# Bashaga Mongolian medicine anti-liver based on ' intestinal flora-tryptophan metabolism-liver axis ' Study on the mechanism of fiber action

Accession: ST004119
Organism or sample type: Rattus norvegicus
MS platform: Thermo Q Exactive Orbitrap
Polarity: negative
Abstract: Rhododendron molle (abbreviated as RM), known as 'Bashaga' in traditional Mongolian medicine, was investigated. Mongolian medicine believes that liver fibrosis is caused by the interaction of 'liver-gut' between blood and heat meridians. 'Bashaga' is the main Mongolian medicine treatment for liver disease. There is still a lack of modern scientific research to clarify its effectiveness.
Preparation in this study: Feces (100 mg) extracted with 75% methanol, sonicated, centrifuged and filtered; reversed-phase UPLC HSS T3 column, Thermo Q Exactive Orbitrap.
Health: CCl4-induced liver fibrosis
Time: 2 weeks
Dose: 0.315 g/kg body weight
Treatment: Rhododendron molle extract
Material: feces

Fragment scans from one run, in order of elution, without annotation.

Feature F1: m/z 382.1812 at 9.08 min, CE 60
99.9241,1.000
150.0874,0.115
175.1581,0.122
371.1742,0.106

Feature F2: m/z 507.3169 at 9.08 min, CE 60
75.0315,0.784
99.9245,0.947
114.0543,0.808
291.2738,0.908
294.3336,0.906
490.9005,1.000

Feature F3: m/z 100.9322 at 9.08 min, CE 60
99.9244,1.000
100.9245,0.101
100.9322,0.060
100.9594,0.019

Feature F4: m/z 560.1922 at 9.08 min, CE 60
61.9868,0.094
99.0578,0.053
99.9243,0.868
115.9191,0.121
116.9271,1.000
117.9273,0.057
185.0463,0.056
304.2152,0.048
507.8207,0.060
516.3137,0.052
519.8369,0.052
532.4802,0.050
557.9689,0.059

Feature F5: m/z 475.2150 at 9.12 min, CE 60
78.9575,0.362
96.9587,0.032
99.9243,0.855
100.9242,0.047
115.9192,0.115
116.9271,1.000
243.9853,0.025

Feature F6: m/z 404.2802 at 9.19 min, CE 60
54.0010,0.782
262.9884,1.000
279.3425,0.892
307.9728,0.946

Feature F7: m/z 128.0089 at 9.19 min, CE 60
52.4450,0.172
63.2267,0.198
66.3615,0.194
66.4564,0.198
66.9073,0.192
92.3440,1.000
115.7371,0.217
119.7639,0.249

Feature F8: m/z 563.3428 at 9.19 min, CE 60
57.9013,0.831
84.8885,0.716
89.0951,0.833
91.0044,0.779
127.1712,0.915
260.9593,0.955
274.9981,0.857
387.2680,1.000
423.2732,0.861

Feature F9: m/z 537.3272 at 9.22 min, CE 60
91.9838,0.750
95.9506,0.864
96.9585,1.000
364.0818,0.842
389.6728,0.917
389.8849,0.720

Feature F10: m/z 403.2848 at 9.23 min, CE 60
55.8922,0.932
71.9054,0.873
246.2593,1.000
269.9533,0.946

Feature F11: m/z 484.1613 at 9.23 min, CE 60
61.9868,0.134
62.0844,0.052
99.9244,0.900
103.9710,0.070
115.9194,0.141
116.9271,1.000
135.0840,0.065
217.2322,0.065
333.8609,0.064
384.9911,0.067
400.8809,0.064

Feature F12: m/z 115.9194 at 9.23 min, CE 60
99.9243,1.000
100.9244,0.042
115.9193,0.126

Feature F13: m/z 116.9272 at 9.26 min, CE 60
99.9243,1.000
100.9244,0.126
116.9271,0.130

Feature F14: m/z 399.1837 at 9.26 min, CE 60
99.9243,1.000
100.9243,0.070
100.9321,0.055
115.9193,0.206
116.9271,0.924
117.9271,0.056

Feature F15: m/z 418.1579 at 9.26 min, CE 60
61.9867,0.076
99.9243,1.000
100.9241,0.039
111.1201,0.028
118.8983,0.490

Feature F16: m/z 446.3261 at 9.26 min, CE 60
62.9674,0.690
89.9242,0.790
91.0728,0.736
116.9534,0.630
223.7878,1.000

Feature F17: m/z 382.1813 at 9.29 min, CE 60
55.9580,0.066
70.8849,0.058
99.9244,1.000
200.0696,0.070

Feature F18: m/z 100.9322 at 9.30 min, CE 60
99.9243,1.000
100.9245,0.089
100.9321,0.066
100.9596,0.019

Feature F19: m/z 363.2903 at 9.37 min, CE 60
81.0328,1.000
165.8313,0.689
211.7908,0.838
217.8300,0.804
350.0895,0.739

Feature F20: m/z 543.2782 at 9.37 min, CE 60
99.9243,0.430
100.9321,0.212
115.9193,1.000
116.9266,0.065
173.9725,0.048
398.4329,0.043

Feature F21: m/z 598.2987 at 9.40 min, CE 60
61.9869,0.103
78.9576,1.000
99.9242,0.106
255.7408,0.092
310.0914,0.093
421.2808,0.103

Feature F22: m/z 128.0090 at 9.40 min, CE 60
52.7249,0.133
60.4241,0.140
60.5312,0.159
60.8430,0.185
79.5580,0.169
83.2830,0.188
86.0011,0.248
92.3414,1.000
92.3467,0.178
99.9256,0.161

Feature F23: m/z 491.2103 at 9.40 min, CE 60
53.9515,0.041
61.9797,0.038
61.9869,0.045
99.9243,1.000
115.9192,0.109
116.9271,0.672
232.0858,0.048

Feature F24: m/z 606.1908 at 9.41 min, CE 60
61.9868,0.584
63.9496,0.413
125.8725,0.722
127.8688,1.000
337.1267,0.567
397.9574,0.554
509.3729,0.506

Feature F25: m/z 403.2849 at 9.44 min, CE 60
57.9571,0.876
61.9561,0.823
65.0136,0.777
125.1355,1.000
141.0469,0.962
350.8813,0.983

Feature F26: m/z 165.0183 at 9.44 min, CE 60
50.3282,0.132
50.5281,0.147
61.9869,0.402
62.1322,0.144
89.9245,0.287
92.3427,1.000
141.4258,0.196

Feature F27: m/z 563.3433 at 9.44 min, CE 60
61.9869,0.943
66.9086,0.788
67.9639,0.833
85.9978,0.793
91.0357,1.000
104.0083,0.924
271.8099,0.962

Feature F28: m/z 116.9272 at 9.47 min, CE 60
99.9243,1.000
100.9244,0.147
116.9271,0.115

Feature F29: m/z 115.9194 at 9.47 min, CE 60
99.9243,1.000
100.9245,0.046
115.9193,0.122

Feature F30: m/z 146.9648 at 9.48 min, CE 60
61.9869,1.000
87.9237,0.023

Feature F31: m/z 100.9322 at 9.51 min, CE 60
99.9244,1.000
100.9245,0.100
100.9321,0.058
100.9595,0.023

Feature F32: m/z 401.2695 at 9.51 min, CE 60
52.0694,0.156
61.9867,0.182
121.0645,0.385
145.9953,0.169
149.0595,1.000
159.0430,0.246
268.2495,0.171
351.2583,0.197

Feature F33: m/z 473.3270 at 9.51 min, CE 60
55.0665,0.828
61.9868,0.965
215.1855,0.842
233.0988,0.929
240.0464,0.835
260.2032,1.000

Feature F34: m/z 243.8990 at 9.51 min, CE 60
51.8397,0.030
61.9869,1.000
63.9919,0.025
92.3443,0.042
99.9247,0.030
117.8086,0.028
123.6979,0.029
136.7412,0.026
226.3239,0.030

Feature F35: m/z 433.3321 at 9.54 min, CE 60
82.1053,0.612
84.0316,0.741
129.0421,0.641
378.4074,0.710
433.3316,1.000

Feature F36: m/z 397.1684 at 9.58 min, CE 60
99.9243,1.000
100.9249,0.026
100.9319,0.031
115.9194,0.191
116.9271,0.987
117.9276,0.025

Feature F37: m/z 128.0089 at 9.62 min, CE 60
51.6721,0.316
52.2056,0.338
53.3290,0.396
92.3410,1.000

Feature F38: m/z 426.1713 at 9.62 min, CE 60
55.3285,0.066
78.1545,0.104
92.3442,0.363
99.9244,1.000
100.2533,0.080
102.2952,0.082
106.4745,0.080
109.8719,0.077
130.2334,0.103
349.3457,0.093

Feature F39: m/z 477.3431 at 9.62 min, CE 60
51.9948,0.187
79.9558,0.200
96.9583,1.000
119.9901,0.209
124.9381,0.203
205.0147,0.242
226.8176,0.214
361.2448,0.224
424.7798,0.251
469.7388,0.322

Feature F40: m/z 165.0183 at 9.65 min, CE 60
52.4122,0.209
61.9868,1.000
64.5212,0.184
65.4915,0.194
67.5951,0.202
86.4129,0.205
89.2877,0.214
89.9238,0.280
92.3414,0.958
98.1770,0.225
115.1551,0.196
126.4559,0.188
141.1982,0.212

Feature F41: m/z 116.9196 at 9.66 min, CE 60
99.9243,1.000
100.9244,0.142

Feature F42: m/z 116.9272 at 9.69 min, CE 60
99.9243,1.000
100.9245,0.125
116.9270,0.122

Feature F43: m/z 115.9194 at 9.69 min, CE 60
99.9243,1.000
100.9244,0.049
115.9193,0.123

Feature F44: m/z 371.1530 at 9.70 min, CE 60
79.9556,0.121
90.1200,0.058
99.9244,1.000
100.9243,0.095
115.9193,0.098
116.9273,0.799

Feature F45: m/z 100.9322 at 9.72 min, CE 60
99.9243,1.000
100.9245,0.096
100.9321,0.058
100.9597,0.019

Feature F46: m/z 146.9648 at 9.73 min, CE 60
61.9869,1.000

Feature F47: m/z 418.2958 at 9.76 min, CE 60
57.9631,0.558
59.0271,0.528
61.9870,0.895
119.0489,1.000
303.2006,0.685

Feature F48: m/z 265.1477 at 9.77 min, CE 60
61.9868,0.042
79.9557,0.208
95.9508,0.032
96.9586,1.000
204.9522,0.022

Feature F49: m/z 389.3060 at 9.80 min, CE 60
61.0391,0.800
117.0019,0.796
184.9901,1.000
253.2855,0.874
273.8311,0.833
293.9164,0.899

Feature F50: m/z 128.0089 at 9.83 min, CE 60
64.8212,0.155
83.4667,0.170
91.9045,0.231
92.3433,1.000
117.0433,0.172

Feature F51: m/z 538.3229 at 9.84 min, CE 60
61.9869,1.000
98.0207,0.054
147.0402,0.061
448.2587,0.066
450.3907,0.077
